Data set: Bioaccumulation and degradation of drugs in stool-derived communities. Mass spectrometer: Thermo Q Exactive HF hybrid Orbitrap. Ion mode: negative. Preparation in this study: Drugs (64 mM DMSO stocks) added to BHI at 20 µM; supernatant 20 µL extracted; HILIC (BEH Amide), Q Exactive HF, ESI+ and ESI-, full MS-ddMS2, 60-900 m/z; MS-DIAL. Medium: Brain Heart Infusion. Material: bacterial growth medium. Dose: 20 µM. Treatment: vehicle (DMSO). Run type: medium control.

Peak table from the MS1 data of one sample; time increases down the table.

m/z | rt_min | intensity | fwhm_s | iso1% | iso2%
308.102 | 2.21 | 2.8e5 | 2 | - | -
594.289 | 2.21 | 2.6e5 | 2 | - | -
407.207 | 2.21 | 2.5e5 | 3 | - | -
174.839 | 2.21 | 2.4e5 | 5 | - | -
451.139 | 2.21 | 2.4e5 | 1 | - | -
319.094 | 2.21 | 2.4e5 | 4 | - | -
268.088 | 2.21 | 2.4e5 | 3 | - | -
336.133 | 2.21 | 2.3e5 | 3 | - | -
185.031 | 2.21 | 2.3e5 | 2 | - | -
435.238 | 2.21 | 2.2e5 | 3 | - | -
359.146 | 2.21 | 2.2e5 | 3 | - | -
170.833 | 2.21 | 2.2e5 | 3 | - | -
293.091 | 2.21 | 2.2e5 | 3 | - | -
301.140 | 2.21 | 2.1e5 | 2 | - | -
168.832 | 2.21 | 2.1e5 | 4 | - | -
66.283 | 2.21 | 2.0e5 | 3 | - | -
241.083 | 2.21 | 2.0e5 | 3 | - | -
491.214 | 2.21 | 1.9e5 | 2 | - | -
137.071 | 2.21 | 1.9e5 | 3 | - | -
371.230 | 2.21 | 1.9e5 | 2 | - | -
498.257 | 2.21 | 1.8e5 | 5 | - | -
199.799 | 2.21 | 1.7e5 | 4 | - | -
266.129 | 2.21 | 1.7e5 | 3 | - | -
74.535 | 2.21 | 1.7e5 | 3 | - | -
172.061 | 2.21 | 1.5e5 | 5 | - | -
111.008 | 2.21 | 1.5e5 | 5 | - | -
369.106 | 2.21 | 1.4e5 | 4 | - | -
279.039 | 2.21 | 1.2e5 | 2 | - | -
427.220 | 2.22 | 1.1e6 | 2 | - | -
155.865 | 2.22 | 1.0e6 | 4 | - | -
177.040 | 2.22 | 9.7e5 | 3 | - | -
210.931 | 2.22 | 9.7e5 | 2 | - | -
116.071 | 2.22 | 8.3e5 | 14 | - | -
687.421 | 2.22 | 8.0e5 | 3 | 43 | -
185.165 | 2.22 | 4.9e5 | 3 | - | -
159.845 | 2.22 | 4.7e5 | 4 | - | -
407.113 | 2.22 | 4.2e5 | 2 | - | -
230.153 | 2.22 | 3.9e5 | 3 | - | -
164.796 | 2.22 | 3.8e5 | 5 | - | -
285.146 | 2.22 | 3.8e5 | 3 | - | -
236.929 | 2.22 | 3.7e5 | 3 | - | -
255.035 | 2.22 | 2.6e5 | 2 | - | -
134.943 | 2.22 | 2.4e5 | 3 | - | -
348.193 | 2.22 | 2.1e5 | 3 | - | -
144.923 | 2.22 | 2.0e5 | 4 | - | -
132.071 | 2.22 | 1.9e5 | 2 | - | -
83.529 | 2.22 | 1.9e5 | 3 | - | -
248.104 | 2.22 | 1.9e5 | 2 | - | -
83.530 | 2.22 | 1.9e5 | 3 | - | -
157.862 | 2.22 | 1.8e5 | 4 | - | -
360.178 | 2.22 | 1.8e5 | 6 | - | -
374.141 | 2.22 | 1.8e5 | 3 | - | -
241.119 | 2.22 | 1.7e5 | 5 | - | -
74.536 | 2.22 | 1.7e5 | 3 | - | -
246.044 | 2.22 | 1.4e5 | 3 | - | -
417.217 | 2.22 | 7.3e5 | 2 | - | -
453.194 | 2.22 | 5.9e5 | 3 | - | -
429.182 | 2.22 | 4.7e5 | 4 | 31 | -
482.298 | 2.22 | 3.9e5 | 2 | - | -
269.037 | 2.22 | 3.3e5 | 3 | - | -
651.326 | 2.22 | 3.1e5 | 4 | - | -
274.141 | 2.22 | 3.0e5 | 2 | - | -
593.308 | 2.22 | 2.7e5 | 2 | - | -
154.868 | 2.22 | 2.0e5 | 4 | - | -
455.191 | 2.22 | 1.8e5 | 3 | - | -
315.057 | 2.23 | 1.0e6 | 4 | - | -
290.139 | 2.23 | 7.6e5 | 2 | - | -
337.089 | 2.23 | 6.1e5 | 2 | - | -
136.891 | 2.23 | 5.7e5 | 4 | - | -
326.115 | 2.23 | 3.7e5 | 2 | - | -
174.946 | 2.23 | 3.7e5 | 3 | - | -
261.055 | 2.23 | 3.6e5 | 4 | - | -
328.113 | 2.23 | 3.3e5 | 2 | - | -
292.136 | 2.23 | 2.6e5 | 2 | - | -
264.099 | 2.23 | 2.3e5 | 3 | - | -
254.151 | 2.23 | 1.5e5 | 3 | - | -
82.971 | 2.24 | 1.4e6 | 3 | - | -
70.945 | 2.24 | 5.7e5 | 3 | - | -
368.102 | 2.24 | 5.7e5 | 3 | - | -
140.975 | 2.24 | 5.0e5 | 3 | - | -
72.942 | 2.24 | 3.9e5 | 3 | - | -
87.972 | 2.24 | 3.7e5 | 3 | - | -
142.972 | 2.24 | 3.6e5 | 3 | - | -
195.976 | 2.24 | 3.5e5 | 2 | - | -
372.144 | 2.24 | 3.1e5 | 3 | - | -
279.099 | 2.24 | 3.0e5 | 3 | - | -
363.111 | 2.24 | 2.8e5 | 2 | - | -
89.969 | 2.24 | 2.4e5 | 3 | - | -
135.894 | 2.24 | 2.2e5 | 3 | - | -
193.979 | 2.24 | 2.0e5 | 3 | - | -
139.998 | 2.24 | 1.8e5 | 3 | - | -
370.099 | 2.24 | 1.7e5 | 5 | - | -
123.949 | 2.24 | 1.5e5 | 3 | - | -
329.127 | 2.24 | 1.2e6 | 3 | 19 | 33
332.126 | 2.24 | 5.5e5 | 3 | - | -
327.135 | 2.24 | 4.7e5 | 2 | - | -
158.045 | 2.24 | 3.9e5 | 3 | - | -
183.082 | 2.24 | 2.8e5 | 4 | - | -
197.973 | 2.24 | 1.3e5 | 2 | - | -
278.086 | 2.25 | 7.9e5 | 3 | - | -
227.069 | 2.25 | 6.5e5 | 2 | - | -
238.041 | 2.25 | 5.6e5 | 2 | - | -
170.056 | 2.25 | 4.9e5 | 2 | - | -
290.104 | 2.25 | 4.6e5 | 2 | - | -
215.082 | 2.25 | 4.4e5 | 2 | - | -
156.847 | 2.25 | 2.3e5 | 1 | - | -
316.060 | 2.25 | 2.2e5 | 1 | - | -
146.045 | 2.25 | 1.8e5 | 3 | - | -
162.799 | 2.26 | 1.2e6 | 5 | - | -
200.067 | 2.26 | 1.0e6 | 2 | - | -
245.114 | 2.26 | 9.7e5 | 2 | - | -
328.094 | 2.26 | 9.2e5 | 1 | - | -
368.087 | 2.26 | 9.0e5 | 2 | - | -
221.024 | 2.26 | 8.8e5 | 2 | - | -
217.030 | 2.26 | 7.5e5 | 5 | - | -
488.262 | 2.26 | 6.2e5 | 2 | - | -
370.154 | 2.26 | 6.0e5 | 2 | - | -
362.186 | 2.26 | 5.7e5 | 2 | - | -
334.177 | 2.26 | 5.5e5 | 3 | - | -
231.098 | 2.26 | 5.5e5 | 4 | - | -
373.177 | 2.26 | 4.6e5 | 2 | - | -
254.067 | 2.26 | 4.4e5 | 2 | - | -
423.181 | 2.26 | 4.1e5 | 2 | - | -
152.002 | 2.26 | 4.1e5 | 2 | - | -
167.001 | 2.26 | 4.1e5 | 2 | - | -
221.033 | 2.26 | 3.8e5 | 2 | - | -
425.193 | 2.26 | 3.7e5 | 2 | - | -
330.167 | 2.26 | 3.6e5 | 2 | - | -
228.037 | 2.26 | 3.5e5 | 5 | - | -
125.872 | 2.26 | 3.5e5 | 2 | - | -
449.181 | 2.26 | 3.0e5 | 5 | - | -
212.056 | 2.26 | 2.8e5 | 5 | - | -
217.083 | 2.26 | 2.0e5 | 2 | - | -
162.851 | 2.26 | 1.9e5 | 5 | - | -
247.076 | 2.26 | 1.7e5 | 2 | - | -
231.044 | 2.26 | 1.7e5 | 3 | - | -
373.188 | 2.26 | 1.7e5 | 2 | - | -
216.036 | 2.26 | 1.6e5 | 4 | - | -
132.029 | 2.26 | 1.3e5 | 4 | - | -
229.083 | 2.26 | 1.2e5 | 2 | - | -
285.157 | 2.26 | 1.2e5 | 2 | - | -
205.839 | 2.27 | 1.4e6 | 1 | - | -
162.876 | 2.27 | 1.3e6 | 5 | - | -
207.836 | 2.27 | 1.3e6 | 1 | - | -
405.155 | 2.27 | 1.3e6 | 1 | - | -
286.141 | 2.27 | 1.2e6 | 2 | - | -
182.031 | 2.27 | 1.1e6 | 5 | - | -
369.178 | 2.27 | 1.1e6 | 2 | - | -
252.057 | 2.27 | 1.0e6 | 2 | - | -
247.049 | 2.27 | 7.1e5 | 2 | - | -
366.180 | 2.27 | 6.2e5 | 2 | - | -
527.192 | 2.27 | 5.9e5 | 1 | - | -
300.156 | 2.27 | 5.4e5 | 2 | - | -
231.931 | 2.27 | 5.2e5 | 1 | - | -
316.152 | 2.27 | 4.6e5 | 2 | - | -
256.822 | 2.27 | 4.3e5 | 1 | - | -
209.833 | 2.27 | 4.2e5 | 1 | - | -
407.152 | 2.27 | 3.9e5 | 1 | - | -
257.115 | 2.27 | 3.8e5 | 2 | - | -
164.002 | 2.27 | 3.7e5 | 2 | - | -
112.895 | 2.27 | 3.7e5 | 2 | - | -
322.117 | 2.27 | 3.3e5 | 1 | - | -
483.246 | 2.27 | 3.2e5 | 5 | - | -
462.246 | 2.27 | 3.0e5 | 2 | - | -
219.845 | 2.27 | 2.7e5 | 1 | - | -
112.040 | 2.27 | 2.6e5 | 2 | - | -
495.206 | 2.27 | 2.5e5 | 2 | - | -
368.142 | 2.27 | 2.5e5 | 2 | - | -
491.215 | 2.27 | 2.4e5 | 2 | - | -
199.108 | 2.27 | 1.7e5 | 2 | - | -
117.018 | 2.27 | 1.4e6 | 6 | 6 | -
215.067 | 2.27 | 5.3e5 | 2 | - | -
466.231 | 2.27 | 4.6e5 | 2 | - | -
457.163 | 2.27 | 3.7e5 | 2 | - | -
252.112 | 2.27 | 2.8e5 | 2 | - | -
105.018 | 2.27 | 1.6e5 | 4 | - | -
314.209 | 2.28 | 1.4e6 | 2 | - | -
68.995 | 2.28 | 8.6e5 | 2 | - | -
95.807 | 2.28 | 3.1e5 | 2 | - | -
253.094 | 2.28 | 3.1e5 | 2 | - | -
415.202 | 2.28 | 2.7e5 | 4 | - | -
95.809 | 2.28 | 2.6e5 | 2 | - | -
144.991 | 2.28 | 1.3e5 | 12 | - | -
445.129 | 2.29 | 1.0e6 | 2 | - | -
238.004 | 2.29 | 9.4e5 | 2 | - | -
184.072 | 2.29 | 7.9e5 | 4 | - | -
279.013 | 2.29 | 7.4e5 | 2 | - | -
360.977 | 2.29 | 4.3e5 | 1 | - | -
216.135 | 2.29 | 3.8e5 | 2 | - | -
303.167 | 2.29 | 3.0e5 | 3 | - | -
196.072 | 2.29 | 2.8e5 | 4 | - | -
116.050 | 2.29 | 2.6e5 | 2 | - | -
236.104 | 2.29 | 2.3e5 | 2 | - | -
444.938 | 2.29 | 1.9e5 | 2 | - | -
164.663 | 2.29 | 1.5e5 | 3 | - | -
163.482 | 2.29 | 1.5e5 | 2 | - | -
467.191 | 2.29 | 1.3e6 | 2 | 16 | -
406.118 | 2.29 | 1.1e6 | 2 | - | -
316.140 | 2.29 | 6.7e5 | 2 | - | -
120.927 | 2.29 | 5.8e5 | 3 | - | -
490.079 | 2.29 | 5.7e5 | 2 | - | -
241.038 | 2.29 | 5.3e5 | 2 | - | -
451.068 | 2.29 | 5.3e5 | 2 | - | -
210.077 | 2.29 | 5.0e5 | 2 | - | -
165.068 | 2.29 | 4.8e5 | 2 | - | -
551.320 | 2.29 | 4.0e5 | 5 | - | -
208.114 | 2.29 | 3.5e5 | 2 | - | -
405.927 | 2.29 | 3.1e5 | 2 | - | -
249.088 | 2.29 | 3.1e5 | 2 | - | -
240.001 | 2.29 | 3.0e5 | 2 | - | -
321.966 | 2.29 | 2.6e5 | 2 | - | -
325.000 | 2.29 | 2.5e5 | 2 | - | -
62.008 | 2.29 | 2.5e5 | 2 | - | -
574.041 | 2.29 | 2.4e5 | 2 | - | -
292.075 | 2.29 | 2.4e5 | 2 | - | -
62.009 | 2.29 | 2.2e5 | 2 | - | -
204.079 | 2.29 | 2.0e5 | 2 | - | -
72.008 | 2.29 | 1.9e5 | 2 | - | -
310.002 | 2.29 | 1.8e5 | 2 | - | -
291.146 | 2.30 | 1.2e6 | 2 | 16 | -
417.226 | 2.30 | 1.0e6 | 2 | 24 | -
499.917 | 2.30 | 7.2e5 | 2 | - | -
454.967 | 2.30 | 6.4e5 | 2 | - | -
257.162 | 2.30 | 3.8e5 | 2 | - | -
238.131 | 2.30 | 3.0e5 | 2 | - | -
543.190 | 2.30 | 2.1e5 | 2 | - | -
538.928 | 2.30 | 1.8e5 | 2 | - | -
242.078 | 2.31 | 4.7e5 | 3 | - | -
288.084 | 2.31 | 4.0e5 | 3 | - | -
410.170 | 2.31 | 3.1e5 | 4 | 26 | -
583.879 | 2.31 | 2.9e5 | 2 | - | -
342.178 | 2.31 | 1.7e5 | 3 | - | -
501.916 | 2.31 | 1.6e5 | 3 | - | -
211.062 | 2.31 | 1.6e5 | 3 | - | -
375.108 | 2.31 | 1.2e5 | 2 | - | -
363.179 | 2.31 | 1.1e6 | 3 | - | -
409.184 | 2.31 | 6.1e5 | 3 | 19 | -
397.246 | 2.31 | 5.9e5 | 5 | - | -
431.230 | 2.31 | 5.6e5 | 3 | - | -
383.242 | 2.31 | 4.4e5 | 1 | - | -
337.152 | 2.31 | 3.6e5 | 2 | - | -
370.815 | 2.31 | 2.9e5 | 4 | - | -
288.851 | 2.31 | 2.0e5 | 5 | - | -
211.082 | 2.31 | 1.7e5 | 4 | - | -
282.156 | 2.31 | 1.4e5 | 3 | - | -
384.154 | 2.31 | 1.4e5 | 4 | - | -
151.060 | 2.32 | 1.5e6 | 5 | 6 | -
464.805 | 2.32 | 1.4e6 | 3 | 9 | 39
548.767 | 2.32 | 9.5e5 | 3 | 8 | 49
291.099 | 2.32 | 9.5e5 | 2 | 17 | -
247.112 | 2.32 | 7.3e5 | 3 | - | -
381.972 | 2.32 | 7.1e5 | 2 | - | -
197.066 | 2.32 | 6.7e5 | 5 | - | -
425.205 | 2.32 | 6.0e5 | 2 | - | -
298.010 | 2.32 | 5.4e5 | 2 | - | -
632.728 | 2.32 | 4.5e5 | 3 | - | -
214.919 | 2.32 | 3.1e5 | 2 | - | -
634.727 | 2.32 | 3.1e5 | 2 | - | -
549.894 | 2.32 | 2.9e5 | 2 | - | -
716.690 | 2.32 | 2.3e5 | 3 | - | -
372.812 | 2.32 | 2.1e5 | 4 | - | -
262.128 | 2.32 | 2.1e5 | 3 | - | -
131.084 | 2.32 | 2.0e5 | 3 | - | -
718.690 | 2.32 | 1.9e5 | 2 | - | -
153.032 | 2.32 | 1.7e5 | 3 | - | -
345.086 | 2.32 | 1.6e5 | 3 | - | -
375.060 | 2.32 | 1.6e5 | 2 | - | -
300.135 | 2.32 | 1.4e5 | 3 | - | -
245.093 | 2.32 | 1.3e5 | 2 | - | -
279.084 | 2.32 | 1.3e5 | 2 | - | -
299.138 | 2.33 | 9.5e5 | 2 | - | -
200.067 | 2.33 | 4.8e5 | 3 | - | -
465.933 | 2.33 | 4.0e5 | 2 | - | -
429.218 | 2.33 | 3.9e5 | 4 | 22 | -
170.056 | 2.33 | 3.7e5 | 2 | - | -
468.148 | 2.33 | 2.5e5 | 3 | - | -
633.856 | 2.33 | 2.4e5 | 2 | - | -
176.092 | 2.33 | 2.0e5 | 3 | - | -
439.220 | 2.33 | 1.6e5 | 3 | - | -
243.171 | 2.33 | 1.4e5 | 8 | - | -
243.062 | 2.33 | 6.2e5 | 3 | - | -
224.115 | 2.33 | 3.7e5 | 2 | - | -
454.776 | 2.33 | 1.6e5 | 3 | - | -
538.738 | 2.33 | 1.4e5 | 3 | - | -
318.157 | 2.34 | 1.1e6 | 2 | - | -
364.163 | 2.34 | 3.3e5 | 2 | - | -
196.946 | 2.34 | 2.7e5 | 5 | - | -
233.104 | 2.34 | 1.4e5 | 6 | - | -
311.102 | 2.35 | 8.9e5 | 3 | 11 | 8
310.151 | 2.35 | 8.3e5 | 2 | - | -
333.178 | 2.35 | 4.8e5 | 2 | - | -
332.165 | 2.35 | 4.4e5 | 3 | 17 | -
287.173 | 2.35 | 4.0e5 | 2 | - | -
395.063 | 2.35 | 1.8e5 | 3 | - | -
498.203 | 2.35 | 1.6e5 | 2 | - | -
228.088 | 2.35 | 1.3e5 | 3 | - | -
293.151 | 2.36 | 6.9e5 | 4 | 19 | -
237.099 | 2.36 | 2.8e5 | 2 | - | -
389.194 | 2.36 | 2.0e5 | 3 | - | -
301.073 | 2.36 | 1.3e5 | 2 | - | -
344.219 | 2.36 | 1.5e6 | 5 | 18 | -
357.214 | 2.36 | 5.3e5 | 3 | 16 | -
185.045 | 2.36 | 4.0e5 | 2 | - | -
362.176 | 2.36 | 3.1e5 | 2 | - | -
210.124 | 2.36 | 3.0e5 | 2 | - | -
455.288 | 2.36 | 2.1e5 | 2 | - | -
228.137 | 2.36 | 1.8e5 | 4 | - | -
263.117 | 2.36 | 1.6e5 | 2 | - | -
147.066 | 2.36 | 1.6e5 | 9 | - | -
134.053 | 2.36 | 1.6e5 | 4 | - | -
359.979 | 2.36 | 1.5e5 | 4 | - | -
265.989 | 2.37 | 1.3e6 | 2 | - | -
360.131 | 2.37 | 5.2e5 | 2 | 16 | 23
210.088 | 2.37 | 5.2e5 | 2 | - | -
448.231 | 2.37 | 5.0e5 | 2 | 16 | -
364.188 | 2.37 | 4.6e5 | 3 | 23 | -
480.257 | 2.37 | 4.4e5 | 3 | 19 | -
267.986 | 2.37 | 3.9e5 | 2 | - | -
377.194 | 2.37 | 3.7e5 | 3 | - | -
194.012 | 2.37 | 2.7e5 | 2 | - | -
274.022 | 2.37 | 2.3e5 | 3 | - | -
94.994 | 2.37 | 2.2e5 | 4 | - | -
385.246 | 2.37 | 1.8e5 | 2 | - | -
260.071 | 2.37 | 1.8e5 | 2 | - | -
160.841 | 2.37 | 1.6e5 | 2 | - | -
477.283 | 2.37 | 1.5e5 | 2 | - | -
289.141 | 2.37 | 1.5e5 | 2 | - | -
346.162 | 2.37 | 1.5e5 | 3 | - | -
687.421 | 2.37 | 1.4e5 | 3 | - | -
136.076 | 2.37 | 1.4e5 | 2 | - | -
461.241 | 2.37 | 1.3e5 | 3 | - | -
218.103 | 2.37 | 1.3e5 | 2 | - | -
279.099 | 2.37 | 1.3e5 | 2 | - | -
94.980 | 2.37 | 1.3e5 | 4 | - | -
528.341 | 2.37 | 1.3e5 | 2 | - | -
424.122 | 2.37 | 1.3e5 | 2 | - | -
172.957 | 2.37 | 1.3e5 | 1 | - | -
456.181 | 2.37 | 1.3e5 | 2 | - | -
527.247 | 2.38 | 1.2e6 | 2 | 25 | -
113.024 | 2.38 | 1.1e6 | 3 | 5 | -
266.088 | 2.38 | 9.6e5 | 2 | 10 | -
256.059 | 2.38 | 7.4e5 | 2 | - | -
143.034 | 2.38 | 6.7e5 | 3 | - | -
254.067 | 2.38 | 6.5e5 | 2 | 20 | -
361.107 | 2.38 | 5.9e5 | 2 | 14 | -
336.170 | 2.38 | 4.8e5 | 2 | - | -
406.105 | 2.38 | 4.7e5 | 2 | - | -
201.088 | 2.38 | 4.5e5 | 2 | - | -
491.194 | 2.38 | 4.4e5 | 2 | 19 | -
348.160 | 2.38 | 4.3e5 | 3 | - | -
61.987 | 2.38 | 4.0e5 | 3 | - | -
360.099 | 2.38 | 3.9e5 | 2 | - | -
401.241 | 2.38 | 3.5e5 | 2 | - | -
272.125 | 2.38 | 3.1e5 | 3 | - | -
284.071 | 2.38 | 3.1e5 | 2 | - | -
275.089 | 2.38 | 3.0e5 | 3 | - | -
172.061 | 2.38 | 3.0e5 | 3 | - | -
180.899 | 2.38 | 2.7e5 | 2 | - | -
334.178 | 2.38 | 2.6e5 | 2 | - | -
537.304 | 2.38 | 2.6e5 | 3 | - | -
242.052 | 2.38 | 2.5e5 | 2 | - | -
356.139 | 2.38 | 2.4e5 | 2 | - | -
258.056 | 2.38 | 2.4e5 | 2 | - | -
389.182 | 2.38 | 2.3e5 | 2 | - | -
235.072 | 2.38 | 2.1e5 | 2 | - | -
136.909 | 2.38 | 2.1e5 | 2 | - | -
399.189 | 2.38 | 2.1e5 | 3 | - | -
240.099 | 2.38 | 2.0e5 | 2 | - | -
149.045 | 2.38 | 2.0e5 | 3 | - | -
454.267 | 2.38 | 2.0e5 | 3 | - | -
286.141 | 2.38 | 1.9e5 | 2 | - | -
352.165 | 2.38 | 1.8e5 | 3 | - | -
171.077 | 2.38 | 1.7e5 | 3 | - | -
162.838 | 2.38 | 1.5e5 | 2 | - | -
206.057 | 2.38 | 1.5e5 | 3 | - | -
317.021 | 2.38 | 1.4e5 | 2 | - | -
231.992 | 2.38 | 1.4e5 | 2 | - | -
484.278 | 2.38 | 1.4e5 | 3 | - | -
311.131 | 2.38 | 1.0e6 | 2 | 11 | -
296.099 | 2.38 | 9.4e5 | 3 | - | -
545.283 | 2.38 | 6.8e5 | 3 | 26 | -
189.040 | 2.38 | 5.6e5 | 2 | - | -
101.024 | 2.38 | 5.3e5 | 4 | - | -
350.172 | 2.38 | 4.6e5 | 2 | - | -
201.124 | 2.38 | 4.5e5 | 2 | - | -
366.046 | 2.38 | 4.3e5 | 2 | - | -
395.167 | 2.38 | 3.7e5 | 2 | - | -
354.126 | 2.38 | 3.3e5 | 2 | - | -
220.082 | 2.38 | 3.2e5 | 2 | - | -
371.230 | 2.38 | 3.1e5 | 3 | - | -
324.193 | 2.38 | 2.9e5 | 3 | - | -
231.098 | 2.38 | 2.2e5 | 3 | - | -
243.146 | 2.38 | 2.0e5 | 1 | - | -
74.024 | 2.38 | 1.9e5 | 3 | - | -
615.315 | 2.38 | 1.7e5 | 2 | - | -
159.029 | 2.38 | 1.4e5 | 2 | - | -
429.272 | 2.38 | 1.4e5 | 2 | - | -
427.176 | 2.39 | 1.4e6 | 2 | 20 | -
174.040 | 2.39 | 1.1e6 | 2 | - | -
551.284 | 2.39 | 7.9e5 | 2 | 28 | -
